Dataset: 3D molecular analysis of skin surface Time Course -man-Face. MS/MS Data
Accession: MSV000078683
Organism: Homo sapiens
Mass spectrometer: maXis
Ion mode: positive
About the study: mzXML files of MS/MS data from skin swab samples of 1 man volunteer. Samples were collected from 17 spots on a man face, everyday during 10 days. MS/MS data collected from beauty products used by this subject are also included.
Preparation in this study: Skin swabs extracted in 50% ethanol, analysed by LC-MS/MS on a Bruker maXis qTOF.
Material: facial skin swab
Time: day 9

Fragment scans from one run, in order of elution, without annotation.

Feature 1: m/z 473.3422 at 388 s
473.342 999
470.918 356
471.299 201
441.270 194
471.168 194
409.197 178
471.272 178
263.132 174
303.180 174
183.179 170
341.201 170
133.083 166
351.123 163
434.776 159
228.014 151
226.948 135
471.363 135
470.300 132
333.196 128
373.122 128
366.169 124
443.371 124

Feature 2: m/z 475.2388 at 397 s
475.245 999
424.266 194
473.348 180
188.073 156
441.759 148
249.180 135
472.803 129
341.221 124
438.261 113
315.183 110
409.193 110
211.112 108
242.221 108
429.155 108
378.923 105
473.171 105
181.041 102
365.343 102
134.876 97
248.136 94
107.966 89
473.435 89

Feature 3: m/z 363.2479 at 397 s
363.251 999
90.975 134
338.338 134
296.180 129
150.009 126
295.160 126
303.138 123
361.288 123
293.141 120
353.660 120
79.019 101
146.941 92
296.247 92
236.877 90
213.150 84
246.306 78
348.105 67
360.339 67
229.257 64
361.220 64
348.737 39
151.926 36

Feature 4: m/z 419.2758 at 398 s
419.277 999
334.177 88
343.081 63
387.863 58
190.791 54
321.258 53
308.215 51
347.185 51
417.230 51
171.114 50
313.179 50
380.742 50
417.342 49
249.241 44
349.916 44
404.821 43
393.437 41
336.335 40
260.306 39
283.162 39
183.090 37
264.736 37

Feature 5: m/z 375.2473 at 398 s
375.251 999
249.282 154
316.212 154
359.905 145
125.131 135
357.300 135
202.999 129
334.152 114
272.257 111
322.854 111
169.198 105
234.168 105
371.026 101
363.027 98
315.183 89
361.322 86
264.193 83
315.243 77
372.308 68
135.049 65
279.307 61
288.779 61

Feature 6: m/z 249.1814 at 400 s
207.120 999
233.192 780
135.050 687
163.146 578
215.180 578
243.813 484
191.098 140
178.894 78

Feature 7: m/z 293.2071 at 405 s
293.210 999
233.096 78
278.246 70
204.203 68
95.083 58
289.164 58
167.112 57
233.233 57
187.113 56
275.167 56
278.211 51
227.113 45
246.287 45
291.222 45
219.178 43
250.184 43
291.190 41
247.162 40
271.872 36
100.973 35
226.957 35
210.803 34

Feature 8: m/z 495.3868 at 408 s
495.386 999
493.284 696
284.177 534
177.111 495
493.788 411
283.175 407
257.252 382
271.168 382
327.205 348
258.253 309
221.132 269
144.074 260
493.468 260
492.363 250
383.169 245
213.237 235
258.181 225
133.083 220
302.265 220
268.157 215
261.167 211
430.974 211

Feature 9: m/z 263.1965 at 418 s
263.199 999
181.049 145
247.200 117
177.123 115
222.188 115
166.162 105
261.122 102
261.225 84
261.146 69
211.215 13
224.165 13

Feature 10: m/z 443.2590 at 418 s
443.262 999
338.411 100
294.250 85
329.183 82
325.305 80
423.209 78
237.061 76
189.134 75
255.234 75
219.116 73
299.972 71
325.111 70
184.058 68
377.271 68
351.702 66
441.282 61
164.075 58
299.190 58
433.747 56
441.249 49
143.981 48
376.320 48

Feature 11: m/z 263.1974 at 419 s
263.196 999
107.988 263
245.223 191
188.983 167
217.065 135
261.128 127
224.106 103
257.117 44
153.022 20

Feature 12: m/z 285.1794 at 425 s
285.182 999
142.131 146
239.200 135
221.192 124
181.156 116
239.029 111
281.189 111
124.124 105
251.240 103
177.112 100
224.204 95
269.250 95
177.969 62
225.792 51
257.222 46
265.290 38
228.098 35
258.267 30

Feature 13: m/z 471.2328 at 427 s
471.235 999
468.395 55
231.216 41
142.937 36
269.214 33
436.508 33
199.001 32
244.852 31
391.268 31
368.263 30
269.253 30
302.120 29
314.215 28
439.257 28
370.930 27
431.152 26
144.931 25
303.214 25
469.320 24
391.359 24
469.400 24
221.142 23

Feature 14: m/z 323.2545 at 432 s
323.254 999
205.887 69
262.710 67
321.256 58
307.255 54
321.186 53
229.166 50
119.083 49
235.204 49
263.875 47
177.120 44
202.871 44
236.243 41
285.174 41
127.084 40
284.318 38
288.731 37
150.131 32
263.197 31
279.230 29
147.122 21
320.384 13

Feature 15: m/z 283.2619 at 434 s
219.212 999
283.263 907
223.200 788
217.102 504
163.153 477
238.218 477
115.073 458
175.152 458
221.183 431
94.957 422
135.118 422
237.218 412
221.219 385
192.098 367
195.173 367
281.242 321
121.104 275
241.215 266
149.135 257
187.078 257
223.138 257
243.229 247

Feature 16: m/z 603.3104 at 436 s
603.314 999
483.357 217
601.383 87
598.319 79
297.286 74
523.422 73
577.334 73
142.936 71
499.372 70
343.195 69
337.862 66
600.902 66
601.341 63
319.031 59
573.341 59
600.649 58
455.327 55
516.260 52
239.089 51
303.231 50
439.332 50
562.331 49

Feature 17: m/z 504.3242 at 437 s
504.325 999
435.173 578
501.371 561
299.194 311
501.834 254
436.217 241
254.138 210
368.187 210
447.804 210
474.809 206
250.222 197
390.308 197
263.229 189
301.214 184
502.794 184
498.348 171
502.439 171
500.385 167
241.262 162
132.992 158
226.948 158
234.082 149

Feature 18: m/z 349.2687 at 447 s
349.272 999
347.243 135
346.232 123
126.828 82
269.145 82
319.227 74
140.127 70
347.144 70
178.205 68
281.088 68
124.091 64
315.260 64
121.096 59
300.941 58
146.885 56
252.975 53
223.941 50
280.972 50
212.883 42
271.242 42
283.268 39
307.220 39

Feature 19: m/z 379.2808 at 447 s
379.282 999
171.114 212
335.167 170
353.185 170
255.193 163
345.966 163
317.159 151
377.276 151
361.170 140
332.256 136
376.327 129
377.312 129
243.946 125
309.222 125
271.236 121
174.986 117
363.265 114
377.231 114
156.982 102
201.047 102
299.164 95
299.140 87

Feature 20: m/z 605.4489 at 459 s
325.210 999
326.215 217
603.438 126
603.511 76
574.348 68
295.148 65
603.360 64
196.139 52
285.702 50
602.358 50
602.869 47
293.206 46
325.298 46
278.143 44
283.252 44
314.208 44
574.870 43
321.232 42
459.363 42
441.329 41
325.373 39
327.243 36

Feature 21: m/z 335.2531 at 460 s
335.255 999
263.194 47
76.889 46
92.956 44
235.210 39
333.174 38
154.149 37
274.313 36
269.730 36
203.112 32
325.197 32
124.995 31
292.232 31
277.208 30
333.244 30
291.997 29
306.279 29
249.206 28
290.954 28
86.901 27
249.071 26
249.307 26

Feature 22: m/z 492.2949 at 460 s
492.299 999
309.291 103
490.350 71
96.089 66
423.287 62
489.317 60
185.142 57
193.940 55
247.234 50
439.378 49
487.073 45
266.260 44
283.252 36
279.083 34
489.364 34
307.192 33
313.214 30
482.035 23
182.958 21

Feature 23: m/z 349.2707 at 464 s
347.255 999
349.270 704
286.959 151
347.299 142
288.120 119
301.216 103
229.971 98
313.373 91
313.694 91
347.172 91
252.159 85
330.397 85
262.010 78
182.132 73
284.335 69
176.152 39

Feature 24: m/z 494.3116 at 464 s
494.311 999
492.796 437
492.301 340
492.664 218
95.085 183
400.953 168
288.921 165
217.094 161
491.383 150
266.884 143
362.917 143
381.294 132
301.125 125
491.318 125
191.049 122
459.384 118
212.799 111
285.259 104
226.945 82
162.935 79
455.107 72
360.699 36

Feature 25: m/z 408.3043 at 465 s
221.175 999
362.303 683
94.024 599
80.020 579
406.287 579
152.024 526
248.161 505
236.163 484
349.283 484
250.176 431
206.153 389
393.180 368
177.120 358
197.065 347
276.244 326
180.171 294
208.788 294
320.252 273
406.219 273
207.152 263
360.312 263
310.662 168

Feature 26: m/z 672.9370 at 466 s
672.937 999
671.432 562
596.792 361
349.264 355
532.337 355
536.829 355
669.954 290
490.598 284
630.382 278
670.977 278
177.107 266
399.205 266
521.623 266
603.441 260
669.894 248
670.343 231
133.081 213
348.267 207
351.224 201
351.283 201
347.261 195
409.221 195

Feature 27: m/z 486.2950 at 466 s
486.294 999
287.147 379
395.235 371
419.319 333
405.365 325
261.118 318
228.197 310
484.402 295
451.340 250
185.185 151
399.328 61

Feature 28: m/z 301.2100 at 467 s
301.211 999
258.250 493
240.244 206
257.245 167
256.205 82
267.102 77
239.240 71
287.826 71
203.183 70
285.786 69
117.069 64
151.152 64
259.253 64
190.230 63
283.784 60
113.060 59
118.099 59
153.126 59
173.138 58
256.925 58
147.146 56
170.090 56

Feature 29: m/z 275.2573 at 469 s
257.246 999
258.255 566
275.259 275
191.856 250
201.815 245
273.239 214
104.080 194
239.241 194
173.143 178
192.170 178
167.136 173
197.130 168
268.138 107
256.903 66
259.956 41

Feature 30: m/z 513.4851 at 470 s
239.235 999
275.258 445
511.370 414
221.222 399
257.245 373
258.266 326
129.096 290
172.144 269
298.265 259
455.317 248
478.524 243
328.742 238
371.248 233
494.432 233
337.705 228
276.248 223
383.290 223
217.123 217
486.033 212
158.963 207
95.087 202
255.050 202

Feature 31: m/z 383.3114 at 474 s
383.313 999
338.340 343
381.295 273
321.339 74
283.989 71
348.889 66
321.310 64
190.123 61
173.982 57
256.087 57
273.104 56
364.317 56
178.966 53
212.207 52
147.098 51
339.367 48
339.342 46
381.227 46
301.221 43
340.343 43
204.784 42
259.243 42

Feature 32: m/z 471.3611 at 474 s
471.362 999
406.330 437
469.282 295
215.125 229
403.276 229
316.332 218
199.161 207
468.334 164
451.809 147
321.810 104
298.928 33
130.111 27
247.967 27

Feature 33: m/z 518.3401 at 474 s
518.343 999
515.393 299
507.358 268
515.362 245
447.290 161
515.265 161
501.280 153
515.309 153
111.077 149
481.314 142
362.325 138
385.237 138
192.049 130
504.100 126
516.831 126
258.181 119
217.085 115
516.373 115
439.311 111
515.821 103
263.239 96
364.176 92

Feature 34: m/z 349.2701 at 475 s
349.272 999
347.256 79
265.186 47
195.192 42
215.896 42
277.145 41
299.228 41
307.272 41
90.930 40
307.230 40
274.310 39
306.286 37
347.182 35
149.130 34
329.956 33
306.247 32
223.126 30
179.024 30
344.723 29
250.156 28
194.173 26
235.171 26

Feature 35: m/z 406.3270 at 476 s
406.327 999
360.324 157
196.116 127
266.150 121
361.329 113
325.305 107
404.424 93
236.188 89
339.210 89
136.852 87
384.206 87
365.343 81
337.164 75
358.226 75
102.934 73
275.240 73
403.336 73
250.172 71
189.172 69
220.178 69
362.302 65
165.094 63

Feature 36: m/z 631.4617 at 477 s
631.461 999
327.224 269
477.297 169
293.199 152
628.884 146
239.734 143
329.229 143
180.038 133
362.932 130
348.265 126
305.165 120
477.175 120
628.411 117
629.441 117
353.290 114
437.053 114
551.383 114
271.148 110
275.240 110
352.284 110
342.255 107
628.470 107

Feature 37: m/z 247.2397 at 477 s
247.241 999
133.166 384
135.051 361
245.067 361
177.186 315
245.179 307
232.213 223

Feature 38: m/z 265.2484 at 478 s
263.125 999
265.250 825
121.103 515
263.171 515
151.149 409
135.049 356
263.100 356
163.148 318
247.240 280
123.119 265
248.240 265

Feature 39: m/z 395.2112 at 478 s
327.224 999
393.298 549
395.211 290
346.792 215
392.314 187
328.236 183
353.814 139
159.081 115
300.945 115
376.219 103
187.988 76
392.841 44

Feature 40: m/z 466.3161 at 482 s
466.320 999
185.134 60
184.885 58
121.037 46
464.227 42
211.103 41
226.951 40
214.008 37
309.201 37
353.241 33
395.203 32
423.206 31
327.217 30
463.214 29
420.184 24

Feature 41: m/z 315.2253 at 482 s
315.227 999
277.211 211
218.895 190
271.262 180
290.265 159

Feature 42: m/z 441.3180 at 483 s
441.318 999
439.323 177
428.000 135
306.874 131
295.097 96
400.722 23
405.217 23

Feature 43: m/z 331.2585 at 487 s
221.159 999
311.273 841
300.162 754
291.124 719
326.955 648
321.804 508
291.257 491
313.257 298

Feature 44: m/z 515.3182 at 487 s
515.325 999
311.297 256
313.732 180
113.891 176
383.282 168
397.244 149
392.277 145
454.300 145
275.233 142
513.397 142
376.297 130
513.363 130
229.854 119
443.225 100
512.798 100
346.811 92
512.473 84
154.817 80

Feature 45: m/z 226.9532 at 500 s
158.963 999
184.169 541
98.961 385
225.120 354
212.155 312

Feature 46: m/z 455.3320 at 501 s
455.336 999
452.308 238
408.774 219
252.966 128
367.293 121
453.346 121
317.193 113

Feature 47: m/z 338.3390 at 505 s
338.337 999
279.745 420
297.983 317
265.248 310
277.128 310
168.143 303
303.300 296
243.931 282
293.281 282
322.314 282
109.098 269
195.170 269
221.221 269
227.215 255
209.193 248
297.135 248
125.135 241
321.312 241
268.261 234
247.250 227
111.117 214
97.100 193

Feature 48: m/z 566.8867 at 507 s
430.913 999
362.928 685
226.951 454
532.361 241
294.944 236
158.958 212
550.472 208
563.364 208
365.857 203
431.934 193
202.248 188
437.186 183
563.488 179
563.852 179
294.912 174
496.368 174
527.262 159
431.919 154
363.925 150
405.213 150
251.224 135
502.845 101

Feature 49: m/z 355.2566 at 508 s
355.259 999
285.807 146
191.181 131
295.277 123
331.301 120
332.321 114
313.285 111
327.199 99
226.957 82
309.289 79
343.040 70
328.295 47
334.148 38

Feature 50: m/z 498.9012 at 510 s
226.955 999
294.930 445
497.370 270
430.917 258
175.129 241
398.995 225
183.950 216
148.987 212
299.197 208
496.315 200
225.180 196
97.101 191
156.947 179
229.962 179
402.473 166
465.393 158
495.836 158
185.129 154
158.968 150
228.948 146
432.737 142
90.975 129

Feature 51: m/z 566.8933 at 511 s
532.355 999
430.914 881
226.951 598
362.930 551
547.698 448
524.328 425
532.867 425
158.969 385
534.439 362
79.097 354
167.989 346
473.908 346
523.859 346
373.234 330
346.270 315
90.977 307
431.935 299
162.060 291
364.922 291
363.934 283
565.309 283
517.478 268

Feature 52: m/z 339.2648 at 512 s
339.267 999
337.105 698
166.172 424
181.161 415
303.301 386
254.246 358
128.105 330
301.128 330
139.962 57
178.068 47

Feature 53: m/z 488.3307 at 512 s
488.331 999
423.328 83
349.265 82
477.327 70
355.170 68
373.918 66
412.295 66
485.349 66
131.025 57
481.428 57
486.410 57
349.187 47
355.249 47
383.937 32
479.822 27
219.971 23

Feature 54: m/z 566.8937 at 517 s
226.953 999
362.925 927
430.912 927
186.939 424
312.281 395
435.195 345
283.268 338
294.935 338
552.480 338
323.877 316
498.909 316
431.921 309
158.961 288
554.528 280
131.881 273
250.181 273
432.902 259
499.050 259
364.936 230
174.999 216
497.330 208
564.411 208

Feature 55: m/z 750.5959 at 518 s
413.266 999
414.263 488
685.418 254
664.066 199
748.452 199
360.316 195
359.210 191
351.821 187
706.842 187
430.925 180
747.651 180
733.428 168
714.386 164
286.254 156
253.102 148
388.207 148
636.403 148
550.178 144
361.329 140
729.477 140
320.858 137
365.126 133

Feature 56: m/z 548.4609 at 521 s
548.461 999
545.859 260
542.387 216
243.179 205
236.041 197
543.393 197
545.171 189
542.896 177
249.175 169
479.236 157
174.132 153
546.520 153
277.931 142
545.373 142
233.176 138
488.330 134
545.336 134
437.807 126
486.402 122
541.761 110
294.851 106

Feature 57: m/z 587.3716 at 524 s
553.379 999
553.883 470
554.379 320
553.301 231
563.039 204
244.930 197
554.880 197
585.479 158
381.270 147
585.522 147
226.945 143
261.183 143
321.982 143
557.734 143
430.054 139
317.207 131
451.192 127
520.347 127
547.306 123
538.971 120
184.888 116
335.171 112

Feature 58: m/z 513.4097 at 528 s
513.409 999
430.929 82
510.456 79
510.838 69
310.693 66
226.949 63
242.931 59
296.936 59
480.219 58
111.861 52
306.913 52
468.446 48
243.953 46
482.887 45
469.347 44
470.002 41
486.858 38
250.241 37
481.087 37
506.068 34
479.029 32
485.467 32

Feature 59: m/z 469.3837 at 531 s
469.385 999
226.951 335
413.266 237
467.788 209
414.488 200
466.299 186
250.251 177
424.205 167
401.396 153
466.358 149
426.360 135
465.883 107
370.677 98
400.017 88
369.196 70

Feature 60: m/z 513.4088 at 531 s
513.411 999
511.320 534
226.954 411
478.237 299
510.863 294
481.808 246
508.251 240
399.238 230
305.287 224
264.931 176
398.455 176
227.957 171
469.809 134
478.319 123
506.113 123
276.890 80
234.847 27
427.832 27

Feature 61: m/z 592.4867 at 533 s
592.490 999
570.065 177
566.890 140
264.231 135
456.838 135
495.845 129
320.855 123
252.890 115
575.304 112
184.880 109
337.179 109
590.354 107
590.397 107
336.173 104
251.181 101
340.281 95
391.225 95
463.189 93
339.966 90
310.315 87
513.416 87
589.430 87

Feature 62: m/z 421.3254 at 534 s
226.954 999
147.939 914
150.060 779
298.347 762
328.140 728
419.263 593
378.950 559
356.872 542
222.853 525
184.004 491
303.891 474
415.997 305
346.299 186
274.244 85

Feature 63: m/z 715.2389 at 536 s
300.894 999
164.920 969
715.249 502
647.263 411
649.259 345
215.998 325
144.928 294
232.901 289
694.660 279
301.045 264
357.273 254
713.120 243
447.917 238
95.085 228
579.268 228
633.709 228
678.432 218
184.887 213
233.908 213
691.433 213
702.842 213
649.382 208
